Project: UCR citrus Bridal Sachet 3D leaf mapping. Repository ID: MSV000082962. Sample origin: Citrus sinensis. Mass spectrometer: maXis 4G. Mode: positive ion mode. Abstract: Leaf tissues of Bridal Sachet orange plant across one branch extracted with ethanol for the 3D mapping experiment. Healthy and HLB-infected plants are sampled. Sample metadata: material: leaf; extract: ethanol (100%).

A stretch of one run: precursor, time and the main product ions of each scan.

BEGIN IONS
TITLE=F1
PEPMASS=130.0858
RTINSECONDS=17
130.088 100
112.087 13
86.098 4
84.081 22
END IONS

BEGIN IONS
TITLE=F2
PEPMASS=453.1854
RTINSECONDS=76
453.190 100
338.850 8
290.846 9
216.979 7
205.132 11
202.085 8
161.078 9
160.075 33
158.059 6
147.042 11
END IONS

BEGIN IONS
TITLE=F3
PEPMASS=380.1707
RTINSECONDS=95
380.170 100
378.145 14
233.024 11
218.118 45
218.095 12
177.058 10
175.033 20
174.092 13
145.027 11
105.031 19
END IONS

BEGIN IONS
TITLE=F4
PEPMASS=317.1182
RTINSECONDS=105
315.199 65
315.176 52
300.091 100
208.094 48
201.027 59
173.982 46
149.055 67
147.028 72
105.035 63
101.025 61
END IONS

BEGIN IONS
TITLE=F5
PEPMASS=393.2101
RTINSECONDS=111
393.209 100
295.106 8
274.102 7
265.112 11
246.040 10
231.082 8
197.006 14
154.999 12
144.973 7
131.069 13
END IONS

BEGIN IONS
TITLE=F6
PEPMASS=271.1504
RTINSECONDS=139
271.153 100
230.071 3
226.961 6
END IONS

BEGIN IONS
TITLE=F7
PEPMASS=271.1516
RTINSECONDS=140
271.151 100
247.081 5
233.102 6
225.023 3
219.098 5
194.087 5
143.083 4
140.994 3
116.002 5
82.033 6
END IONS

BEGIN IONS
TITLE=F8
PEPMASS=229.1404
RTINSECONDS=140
229.141 100
187.002 12
186.912 7
185.162 6
181.955 9
173.044 9
135.981 5
79.057 10
END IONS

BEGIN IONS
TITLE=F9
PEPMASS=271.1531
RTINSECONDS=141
271.153 100
254.050 5
251.056 4
236.007 5
226.073 4
205.020 6
202.022 4
177.057 4
163.010 5
81.072 4
END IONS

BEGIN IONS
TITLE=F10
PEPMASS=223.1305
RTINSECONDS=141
223.129 100
215.021 6
176.972 6
148.976 8
113.961 5
END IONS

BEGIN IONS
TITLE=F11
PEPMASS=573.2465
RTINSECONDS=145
573.242 100
570.320 10
517.148 5
366.133 7
207.066 18
184.075 6
175.039 10
160.070 6
147.044 5
134.060 4
END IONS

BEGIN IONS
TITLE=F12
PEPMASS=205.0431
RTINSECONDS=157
205.044 100
191.013 13
183.046 20
180.090 12
180.051 13
177.054 14
171.049 82
160.056 12
147.041 16
107.084 13
END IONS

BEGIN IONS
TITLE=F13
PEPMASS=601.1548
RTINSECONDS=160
601.158 100
573.002 10
555.115 10
433.103 16
408.869 10
294.006 10
289.142 13
271.063 38
180.064 10
177.044 17
END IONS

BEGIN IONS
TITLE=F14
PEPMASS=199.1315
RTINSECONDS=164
199.130 100
195.022 16
195.013 19
192.990 14
173.979 12
165.100 17
147.042 15
141.958 18
135.946 19
133.065 15
END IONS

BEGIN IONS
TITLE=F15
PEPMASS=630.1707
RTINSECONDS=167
630.173 60
476.116 59
377.054 24
359.043 23
331.097 23
325.071 21
304.093 13
303.087 100
177.054 21
153.019 26
END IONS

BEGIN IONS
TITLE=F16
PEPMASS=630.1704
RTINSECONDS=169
609.178 13
478.121 17
475.092 20
465.128 18
375.038 15
340.943 13
331.099 26
303.086 46
302.070 14
301.069 100
END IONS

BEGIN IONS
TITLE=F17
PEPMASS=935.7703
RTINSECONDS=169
666.136 21
665.134 44
610.177 18
609.179 53
464.119 17
463.122 31
393.055 18
302.077 20
301.067 100
286.046 41
END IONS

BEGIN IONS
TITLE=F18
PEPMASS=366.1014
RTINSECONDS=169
343.088 22
333.070 34
302.067 22
301.069 100
287.051 15
220.017 13
213.021 12
207.066 15
158.997 13
124.992 12
END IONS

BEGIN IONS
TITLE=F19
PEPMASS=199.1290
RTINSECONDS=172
199.129 100
189.047 8
180.912 5
176.013 8
168.048 6
167.131 5
159.970 11
159.030 6
128.951 7
100.976 6
END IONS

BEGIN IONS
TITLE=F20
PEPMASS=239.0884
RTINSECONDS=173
239.090 100
223.090 6
220.027 6
215.111 7
208.084 7
196.923 7
187.982 6
179.072 9
176.975 7
147.074 9
END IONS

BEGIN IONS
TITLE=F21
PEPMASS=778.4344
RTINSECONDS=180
778.436 100
762.416 5
761.427 3
648.326 3
593.335 4
341.165 4
251.153 4
212.153 4
203.144 3
171.108 6
END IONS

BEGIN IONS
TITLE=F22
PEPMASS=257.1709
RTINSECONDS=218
257.173 100
231.047 7
230.150 7
210.880 7
206.033 13
185.088 7
161.003 11
153.089 9
142.948 11
125.984 7
END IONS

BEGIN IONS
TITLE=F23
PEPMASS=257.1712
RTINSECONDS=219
257.172 100
245.724 8
230.986 6
226.182 8
220.031 9
217.052 6
215.996 6
177.049 14
161.014 12
105.034 6
END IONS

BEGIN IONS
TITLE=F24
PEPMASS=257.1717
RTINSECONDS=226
257.173 100
255.155 6
237.123 7
232.988 7
232.922 6
230.924 6
201.100 7
191.085 5
170.052 5
84.053 6
END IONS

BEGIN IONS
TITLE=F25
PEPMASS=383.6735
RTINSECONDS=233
383.675 100
374.671 8
360.992 5
359.656 4
326.662 4
305.155 6
288.070 5
274.980 5
217.049 5
187.106 4
END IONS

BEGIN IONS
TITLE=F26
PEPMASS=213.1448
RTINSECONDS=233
165.951 42
162.006 85
143.999 100
131.933 81
82.029 85
END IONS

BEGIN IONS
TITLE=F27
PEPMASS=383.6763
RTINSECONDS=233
383.673 100
375.172 10
374.675 16
370.191 10
368.674 10
347.176 10
317.146 11
277.049 10
237.118 13
211.089 12
END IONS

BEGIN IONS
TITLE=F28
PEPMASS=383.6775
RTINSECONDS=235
383.674 100
375.131 29
374.682 23
329.059 28
296.117 22
288.985 21
225.124 24
224.096 26
190.061 26
130.066 29
END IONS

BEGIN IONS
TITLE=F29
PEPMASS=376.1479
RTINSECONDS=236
376.150 100
370.100 9
358.155 8
300.901 10
290.076 14
274.105 9
244.056 12
242.069 8
197.061 9
130.066 32
END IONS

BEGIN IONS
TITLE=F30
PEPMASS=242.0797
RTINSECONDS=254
242.081 100
229.863 6
227.930 9
227.052 7
210.961 7
195.020 11
184.002 12
177.978 6
175.037 9
END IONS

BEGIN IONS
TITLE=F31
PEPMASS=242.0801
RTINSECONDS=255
242.083 100
227.055 32
225.956 6
220.121 7
218.044 8
217.989 6
187.004 8
177.123 6
160.116 8
158.967 7
END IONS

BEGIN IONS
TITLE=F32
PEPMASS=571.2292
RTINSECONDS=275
571.230 100
411.902 11
323.174 24
177.128 39
160.115 21
159.117 65
147.053 33
132.095 10
131.085 12
117.069 23
END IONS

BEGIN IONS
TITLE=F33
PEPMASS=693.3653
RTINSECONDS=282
693.370 100
650.380 30
649.387 55
607.362 16
589.370 10
512.512 8
446.318 8
428.389 9
427.302 16
223.120 9
END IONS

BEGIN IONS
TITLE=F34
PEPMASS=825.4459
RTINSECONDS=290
825.446 100
821.503 6
782.459 16
781.460 31
781.395 8
739.445 14
605.395 8
559.400 5
556.413 6
125.032 5
END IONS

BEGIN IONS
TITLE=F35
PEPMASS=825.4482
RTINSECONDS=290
825.450 100
823.494 11
821.489 19
782.458 20
781.458 71
739.436 13
721.421 16
577.400 14
559.381 24
555.420 9
END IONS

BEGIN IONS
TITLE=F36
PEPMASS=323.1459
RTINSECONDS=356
323.146 100
321.251 10
321.099 11
299.124 12
298.051 8
259.167 7
248.896 6
106.039 8
END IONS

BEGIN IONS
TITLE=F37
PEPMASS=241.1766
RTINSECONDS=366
241.179 25
234.040 9
213.968 9
195.956 8
183.134 30
153.083 19
142.061 12
139.073 28
110.073 20
81.032 100
END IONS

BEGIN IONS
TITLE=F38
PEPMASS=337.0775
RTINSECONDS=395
337.076 100
313.855 10
281.048 9
273.100 6
266.956 11
82.076 6
END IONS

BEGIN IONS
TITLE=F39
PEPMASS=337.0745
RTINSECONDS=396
337.076 100
313.991 5
312.999 6
310.948 8
287.128 6
258.072 4
253.904 4
250.939 4
242.987 5
231.033 5
END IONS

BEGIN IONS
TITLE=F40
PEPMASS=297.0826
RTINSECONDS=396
297.081 43
283.029 56
282.999 38
282.048 51
281.049 32
266.999 100
262.936 50
226.041 29
225.036 45
151.022 35
END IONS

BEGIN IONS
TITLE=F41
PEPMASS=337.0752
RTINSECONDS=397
337.075 100
335.213 13
315.037 7
301.172 8
301.099 7
294.985 6
211.032 8
208.080 10
105.032 10
102.979 15
END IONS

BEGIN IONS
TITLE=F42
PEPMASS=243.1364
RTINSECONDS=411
243.135 100
240.961 7
235.010 9
227.214 14
203.022 8
179.994 8
177.971 11
174.005 7
126.035 7
98.978 10
END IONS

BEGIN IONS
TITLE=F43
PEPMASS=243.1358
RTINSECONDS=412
243.138 100
226.916 11
226.023 10
225.149 10
219.029 8
216.121 8
193.933 10
140.036 16
84.957 10
84.058 7
END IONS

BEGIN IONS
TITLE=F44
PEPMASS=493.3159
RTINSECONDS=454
493.317 100
391.065 7
384.016 9
376.421 5
368.863 5
346.938 5
322.953 6
285.310 6
238.984 6
155.067 7
END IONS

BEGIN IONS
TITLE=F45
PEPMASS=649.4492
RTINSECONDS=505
649.453 100
645.442 1
605.417 1
550.861 2
507.890 1
498.506 1
410.337 1
252.888 1
216.838 1
136.920 1
END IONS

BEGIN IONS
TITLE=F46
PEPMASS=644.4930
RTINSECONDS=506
644.502 100
628.476 51
627.478 22
278.987 18
257.241 19
219.065 21
201.151 24
133.083 35
127.144 19
89.062 38
END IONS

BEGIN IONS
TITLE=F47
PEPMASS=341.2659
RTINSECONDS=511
341.266 100
320.205 7
303.879 5
277.096 7
257.217 6
220.135 15
196.929 9
121.097 8
END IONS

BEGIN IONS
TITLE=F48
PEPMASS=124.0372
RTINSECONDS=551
124.088 100
124.036 49
123.094 14
123.079 8
END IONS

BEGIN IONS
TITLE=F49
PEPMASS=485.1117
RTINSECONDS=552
485.115 100
444.192 3
425.058 3
422.139 3
405.209 3
379.946 3
299.720 3
228.036 3
225.037 3
212.971 3
END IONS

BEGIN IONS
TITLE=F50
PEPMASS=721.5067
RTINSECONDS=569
721.508 100
719.431 4
718.550 5
691.806 5
504.978 5
442.208 5
417.816 4
313.871 5
227.957 5
138.999 6
END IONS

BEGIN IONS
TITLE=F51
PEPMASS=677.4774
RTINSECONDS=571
677.481 100
675.225 3
674.448 4
657.498 3
633.471 8
522.544 3
457.882 4
369.429 3
267.022 3
250.897 2
END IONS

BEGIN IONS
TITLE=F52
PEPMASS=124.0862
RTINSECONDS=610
124.086 100
124.037 11
123.087 7
123.065 3
123.042 6
END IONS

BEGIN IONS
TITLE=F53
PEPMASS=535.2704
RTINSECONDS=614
535.271 100
507.273 11
461.229 5
420.228 4
419.221 4
406.222 4
403.188 4
389.207 4
361.183 4
334.135 5
END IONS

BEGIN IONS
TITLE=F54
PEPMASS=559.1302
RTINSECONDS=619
559.129 100
515.054 2
373.112 5
372.107 2
371.105 2
366.823 2
335.943 4
269.922 2
226.040 2
207.006 3
END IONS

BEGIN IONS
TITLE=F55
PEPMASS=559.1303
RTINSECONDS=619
559.131 100
532.865 1
497.411 1
495.367 1
380.256 1
377.076 1
374.099 1
373.100 3
371.099 3
356.068 1
END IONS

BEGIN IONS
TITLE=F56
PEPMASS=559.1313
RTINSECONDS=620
559.132 100
542.135 1
374.101 1
373.082 1
290.008 1
273.117 1
268.020 1
227.039 1
225.059 2
140.061 1
END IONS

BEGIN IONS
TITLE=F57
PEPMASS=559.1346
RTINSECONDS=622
559.132 100
540.802 6
540.262 8
456.945 7
304.903 6
266.006 10
252.923 8
228.046 8
224.061 6
210.077 14
END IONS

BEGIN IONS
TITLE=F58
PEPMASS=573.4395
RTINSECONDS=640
573.435 100
571.247 6
528.048 11
453.082 9
435.890 5
358.767 5
337.087 7
318.901 5
292.073 14
241.011 10
END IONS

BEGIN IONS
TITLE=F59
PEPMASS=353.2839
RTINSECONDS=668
353.285 100
332.279 19
331.297 80
313.287 27
237.981 13
218.003 14
203.181 14
117.069 22
99.062 18
75.029 23
END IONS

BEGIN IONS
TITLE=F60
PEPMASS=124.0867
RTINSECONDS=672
124.085 100
124.036 3
123.956 2
123.093 28
END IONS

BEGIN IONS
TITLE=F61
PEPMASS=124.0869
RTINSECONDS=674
124.088 100
124.046 8
123.966 8
123.090 11
END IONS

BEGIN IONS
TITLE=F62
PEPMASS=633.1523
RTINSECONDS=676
633.154 100
445.121 1
373.099 4
372.103 2
371.104 2
361.031 2
357.065 1
356.080 1
297.079 1
225.058 2
END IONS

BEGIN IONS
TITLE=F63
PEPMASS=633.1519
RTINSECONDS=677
633.152 100
447.137 1
431.100 1
373.101 4
372.097 4
371.099 2
356.074 2
299.078 2
285.008 1
227.043 1
END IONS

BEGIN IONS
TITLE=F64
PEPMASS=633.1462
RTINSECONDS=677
633.149 100
630.195 2
621.727 3
373.107 2
362.057 3
315.994 2
285.004 2
284.048 2
252.966 2
209.004 2
END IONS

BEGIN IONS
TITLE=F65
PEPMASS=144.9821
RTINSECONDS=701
144.981 100
131.963 16
123.963 4
121.965 84
104.045 7
85.038 13
END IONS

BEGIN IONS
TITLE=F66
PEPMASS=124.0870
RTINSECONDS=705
124.085 100
116.971 4
END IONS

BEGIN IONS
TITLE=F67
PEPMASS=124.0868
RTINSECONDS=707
124.087 100
107.064 4
END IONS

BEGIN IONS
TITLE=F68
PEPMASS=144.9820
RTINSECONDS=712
144.983 61
131.962 14
121.965 100
121.926 5
END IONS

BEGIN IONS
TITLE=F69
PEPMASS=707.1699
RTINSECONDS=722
707.166 100
563.782 3
380.921 3
373.103 3
372.075 2
361.033 3
357.078 3
344.985 4
301.049 3
282.825 2
END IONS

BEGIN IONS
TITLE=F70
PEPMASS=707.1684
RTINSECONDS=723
707.170 100
447.108 2
445.111 1
373.088 2
372.107 1
355.066 3
297.090 2
267.997 2
225.070 1
223.062 2
END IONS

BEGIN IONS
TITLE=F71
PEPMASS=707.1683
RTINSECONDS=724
707.166 100
551.340 2
447.134 2
413.867 2
372.093 2
339.907 2
302.045 2
276.071 2
184.883 2
169.041 2
END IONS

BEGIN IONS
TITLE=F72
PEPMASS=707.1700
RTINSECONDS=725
707.172 100
705.510 8
477.820 5
374.097 5
371.869 5
216.982 5
184.888 8
168.036 6
167.048 6
162.997 6
END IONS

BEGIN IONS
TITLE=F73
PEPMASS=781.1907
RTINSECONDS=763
781.189 100
447.120 3
445.127 3
373.102 5
372.107 4
359.030 4
355.065 3
226.041 2
225.062 3
225.039 3
END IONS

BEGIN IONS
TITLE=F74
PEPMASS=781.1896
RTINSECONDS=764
781.189 100
446.121 3
373.101 5
372.104 4
371.103 3
357.062 4
356.067 4
355.068 4
299.064 4
298.083 3
END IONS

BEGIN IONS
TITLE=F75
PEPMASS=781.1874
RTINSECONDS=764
781.187 100
506.104 2
447.116 2
446.115 3
445.126 3
371.112 4
301.058 3
300.062 3
283.040 3
227.046 3
END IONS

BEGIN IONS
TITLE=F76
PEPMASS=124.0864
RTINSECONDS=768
124.087 100
124.057 2
124.038 6
123.964 12
123.092 5
END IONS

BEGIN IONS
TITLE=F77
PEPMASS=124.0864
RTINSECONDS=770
124.087 100
83.060 2
END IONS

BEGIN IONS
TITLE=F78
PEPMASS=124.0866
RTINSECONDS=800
124.087 100
83.063 3
END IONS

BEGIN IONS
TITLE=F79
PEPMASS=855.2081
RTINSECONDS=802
855.206 100
445.126 7
373.093 11
372.102 12
371.102 17
357.073 10
356.072 8
355.071 18
299.062 19
225.042 11
END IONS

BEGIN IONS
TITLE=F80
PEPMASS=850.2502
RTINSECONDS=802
445.124 85
371.107 93
356.077 43
355.071 99
299.058 99
286.004 42
285.006 55
267.001 42
225.044 66
223.064 100
END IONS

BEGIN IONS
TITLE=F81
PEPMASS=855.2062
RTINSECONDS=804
855.211 100
373.089 16
372.097 31
371.102 33
356.074 22
355.095 13
355.058 21
286.993 13
225.055 20
151.027 14
END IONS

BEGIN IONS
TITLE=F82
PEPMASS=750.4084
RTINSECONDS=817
712.380 17
711.380 59
710.382 54
709.379 100
695.370 6
694.354 11
693.352 14
653.315 6
487.187 6
271.071 5
END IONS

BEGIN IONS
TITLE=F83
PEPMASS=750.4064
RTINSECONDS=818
750.401 4
712.383 14
711.383 38
710.380 35
709.378 100
709.293 4
695.347 5
693.354 17
471.153 5
333.069 9
END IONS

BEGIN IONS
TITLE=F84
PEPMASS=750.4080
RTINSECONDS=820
712.377 13
711.377 45
710.383 53
709.379 100
695.352 5
694.361 5
693.353 9
471.151 4
331.145 5
END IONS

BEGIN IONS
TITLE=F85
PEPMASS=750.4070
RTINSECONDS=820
712.379 14
711.380 50
710.385 40
709.380 100
693.349 12
END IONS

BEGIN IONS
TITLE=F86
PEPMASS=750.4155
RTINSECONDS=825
713.388 4
712.386 11
711.386 49
710.389 39
709.384 100
695.359 6
693.354 8
487.184 6
299.026 5
219.092 4
END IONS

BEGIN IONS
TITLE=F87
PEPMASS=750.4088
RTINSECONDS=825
712.384 13
711.378 33
710.383 30
709.382 100
695.350 6
693.349 10
387.218 7
331.142 5
END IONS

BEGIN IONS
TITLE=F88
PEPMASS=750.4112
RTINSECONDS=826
712.381 16
711.385 33
710.390 39
709.382 100
695.341 11
693.350 22
654.315 7
653.324 9
505.198 8
487.181 9
END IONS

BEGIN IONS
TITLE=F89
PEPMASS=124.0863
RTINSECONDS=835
124.087 100
80.053 3
END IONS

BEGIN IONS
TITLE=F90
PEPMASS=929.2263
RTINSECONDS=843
929.221 100
445.115 6
430.092 9
429.091 5
373.095 7
372.103 14
371.081 7
359.025 11
355.073 10
299.061 7
END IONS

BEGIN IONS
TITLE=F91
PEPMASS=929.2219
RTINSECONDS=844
929.228 100
446.117 10
445.115 7
373.096 11
372.108 9
371.097 25
356.074 17
355.068 11
225.043 18
149.042 7
END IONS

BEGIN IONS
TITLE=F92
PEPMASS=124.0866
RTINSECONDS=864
124.087 100
107.062 2
END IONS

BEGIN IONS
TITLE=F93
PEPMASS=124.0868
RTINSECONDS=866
124.087 100
83.062 2
END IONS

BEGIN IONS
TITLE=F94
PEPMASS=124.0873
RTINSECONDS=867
124.087 100
100.948 2
END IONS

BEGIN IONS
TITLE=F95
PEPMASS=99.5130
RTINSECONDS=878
98.006 11
97.010 100
89.003 8
88.005 45
END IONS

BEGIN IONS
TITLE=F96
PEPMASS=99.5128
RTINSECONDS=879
98.009 21
97.010 100
92.948 6
88.005 45
74.942 6
END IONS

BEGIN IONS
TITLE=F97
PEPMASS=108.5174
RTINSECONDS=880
105.016 11
101.013 12
98.014 100
96.009 15
89.012 17
88.005 16
87.005 15
86.006 12
83.997 14
75.947 9
END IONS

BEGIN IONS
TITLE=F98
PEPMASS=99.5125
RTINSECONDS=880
98.008 22
97.009 100
92.949 6
89.002 24
88.005 66
84.995 5
END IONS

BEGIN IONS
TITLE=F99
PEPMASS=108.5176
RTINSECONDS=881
106.931 7
99.034 12
98.014 100
97.011 11
96.007 20
95.014 20
88.007 12
87.006 50
86.008 8
78.000 28
END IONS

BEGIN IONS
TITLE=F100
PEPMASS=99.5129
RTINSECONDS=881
97.011 100
96.007 31
89.004 7
87.900 5
87.004 29
END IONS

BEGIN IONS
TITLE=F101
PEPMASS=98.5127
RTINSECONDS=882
97.009 73
96.010 100
95.013 13
90.993 10
88.007 14
87.005 90
78.999 7
78.001 9
END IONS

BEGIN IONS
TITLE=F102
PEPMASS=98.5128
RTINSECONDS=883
97.011 26
96.011 76
95.012 14
90.946 4
89.938 11
88.006 11
87.005 100
86.007 6
END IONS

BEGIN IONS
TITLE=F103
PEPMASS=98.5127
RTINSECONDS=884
97.009 14
96.011 82
95.012 5
90.947 7
88.004 10
87.107 5
87.006 100
END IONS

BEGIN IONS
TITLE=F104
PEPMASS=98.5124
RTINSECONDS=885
97.010 5
96.009 100
88.004 7
87.005 76
82.999 5
77.999 5
END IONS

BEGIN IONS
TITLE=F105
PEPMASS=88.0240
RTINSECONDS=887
88.024 53
77.999 100
END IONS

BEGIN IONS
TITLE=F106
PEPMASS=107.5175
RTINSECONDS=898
99.947 24
98.011 5
97.928 4
96.011 28
87.005 100
86.002 9
78.001 4
END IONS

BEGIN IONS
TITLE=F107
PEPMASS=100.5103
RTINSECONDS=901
98.979 6
96.010 14
94.945 4
90.949 33
88.024 5
88.005 21
87.005 100
77.953 5
END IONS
